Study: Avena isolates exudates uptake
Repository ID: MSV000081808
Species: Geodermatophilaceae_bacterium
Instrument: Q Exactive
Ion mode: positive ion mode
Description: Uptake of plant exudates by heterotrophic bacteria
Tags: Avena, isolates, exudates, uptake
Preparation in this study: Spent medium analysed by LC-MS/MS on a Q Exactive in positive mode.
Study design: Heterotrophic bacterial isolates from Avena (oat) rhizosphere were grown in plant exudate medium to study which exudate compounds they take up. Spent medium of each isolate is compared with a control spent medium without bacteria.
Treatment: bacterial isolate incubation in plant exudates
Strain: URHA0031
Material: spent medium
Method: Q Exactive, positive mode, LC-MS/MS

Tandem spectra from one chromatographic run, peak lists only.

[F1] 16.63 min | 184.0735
> [60.082,67]
> [86.097,260]
> [125.000,134]
> [184.074,1000]

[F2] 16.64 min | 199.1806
> [69.071,112]
> [74.097,1000]
> [100.077,275]
> [111.118,107]
> [175.986,75]
> [199.181,680]

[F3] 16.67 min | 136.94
> [118.911,1000]

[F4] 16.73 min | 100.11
> [55.055,349]
> [56.966,58]
> [58.030,42]
> [59.062,1000]
> [71.953,47]
> [83.086,612]
> [100.113,146]

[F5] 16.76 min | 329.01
> [98.985,1000]
> [174.993,316]
> [176.990,140]
> [252.998,94]

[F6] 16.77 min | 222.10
> [86.097,100]
> [98.976,29]
> [134.997,22]
> [140.004,22]
> [158.013,79]
> [158.082,47]
> [162.957,200]
> [176.092,505]
> [177.096,21]
> [186.076,95]
> [198.986,24]
> [222.098,1000]

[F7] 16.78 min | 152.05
> [58.066,163]
> [59.074,153]
> [73.509,11]
> [74.791,11]
> [152.048,1000]

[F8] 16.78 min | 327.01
> [98.985,1000]
> [174.993,500]
> [251.000,134]

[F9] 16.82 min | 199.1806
> [69.071,99]
> [74.097,1000]
> [100.076,323]
> [111.118,141]
> [175.986,110]
> [199.181,750]

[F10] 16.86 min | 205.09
> [57.071,99]
> [116.053,146]
> [146.982,453]
> [149.024,1000]

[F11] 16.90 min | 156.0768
> [95.061,59]
> [110.072,1000]
> [156.077,259]

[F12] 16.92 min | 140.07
> [56.966,25]
> [74.097,468]
> [98.976,388]
> [98.985,56]
> [114.089,32]
> [116.987,382]
> [134.997,351]
> [140.069,1000]

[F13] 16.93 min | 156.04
> [74.097,102]
> [95.061,40]
> [110.072,1000]
> [130.063,76]
> [156.043,931]

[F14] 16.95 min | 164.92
> [62.983,32]
> [69.001,18]
> [84.871,21]
> [119.020,155]
> [137.030,34]
> [142.035,382]
> [142.842,20]
> [160.046,35]
> [164.921,1000]

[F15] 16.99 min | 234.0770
> [112.074,261]
> [128.954,864]
> [144.993,1000]
> [234.078,896]

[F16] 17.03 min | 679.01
> [104.993,162]
> [186.996,514]
> [268.999,1000]
> [351.003,63]
> [433.006,244]
> [515.010,333]

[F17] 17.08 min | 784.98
> [104.993,56]
> [128.954,808]
> [186.996,67]
> [268.998,80]
> [292.960,1000]
> [374.964,268]
> [456.968,215]
> [538.971,146]
> [620.974,104]
> [702.974,45]

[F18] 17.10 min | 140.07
> [74.097,422]
> [98.976,132]
> [114.090,44]
> [116.987,168]
> [134.997,140]
> [140.069,1000]

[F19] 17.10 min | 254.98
> [90.978,232]
> [104.993,1000]
> [172.980,129]
> [186.996,129]

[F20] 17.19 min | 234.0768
> [112.074,290]
> [128.954,250]
> [144.994,1000]
> [234.078,787]

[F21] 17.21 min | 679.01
> [104.993,159]
> [186.996,456]
> [268.999,1000]
> [351.002,79]
> [433.006,209]
> [515.009,325]

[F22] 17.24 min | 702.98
> [104.993,48]
> [128.954,602]
> [186.996,79]
> [268.999,84]
> [292.960,1000]
> [374.963,256]
> [456.967,215]
> [538.970,351]
> [620.973,215]
> [702.977,144]

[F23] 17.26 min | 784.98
> [104.993,64]
> [128.954,816]
> [186.996,86]
> [268.999,86]
> [292.960,1000]
> [374.964,254]
> [456.967,178]
> [538.970,123]
> [620.972,134]
> [702.971,49]

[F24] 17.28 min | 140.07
> [74.097,435]
> [98.976,155]
> [114.090,39]
> [116.987,135]
> [134.997,141]
> [140.069,1000]

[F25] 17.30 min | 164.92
> [56.977,36]
> [62.983,239]
> [102.056,287]
> [113.038,51]
> [114.952,48]
> [119.019,111]
> [125.055,52]
> [142.036,453]
> [160.046,86]
> [164.919,1000]

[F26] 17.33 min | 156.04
> [74.097,133]
> [110.072,395]
> [130.063,109]
> [156.043,1000]

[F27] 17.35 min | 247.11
> [62.983,261]
> [82.946,209]
> [104.993,539]
> [126.007,46]
> [164.920,1000]
> [164.931,176]
> [175.111,42]
> [202.057,834]
> [229.039,50]

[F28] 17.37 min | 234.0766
> [88.022,54]
> [112.074,280]
> [128.954,936]
> [144.993,1000]
> [234.078,695]

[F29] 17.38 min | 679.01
> [104.993,162]
> [128.954,53]
> [186.996,507]
> [268.999,1000]
> [351.002,70]
> [433.006,199]
> [515.009,319]

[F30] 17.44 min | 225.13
> [73.922,41]
> [100.113,56]
> [104.993,234]
> [110.070,107]
> [110.127,41]
> [137.069,509]
> [138.053,771]
> [169.933,43]
> [180.075,446]
> [184.890,76]
> [207.122,942]
> [208.106,91]
> [225.132,1000]
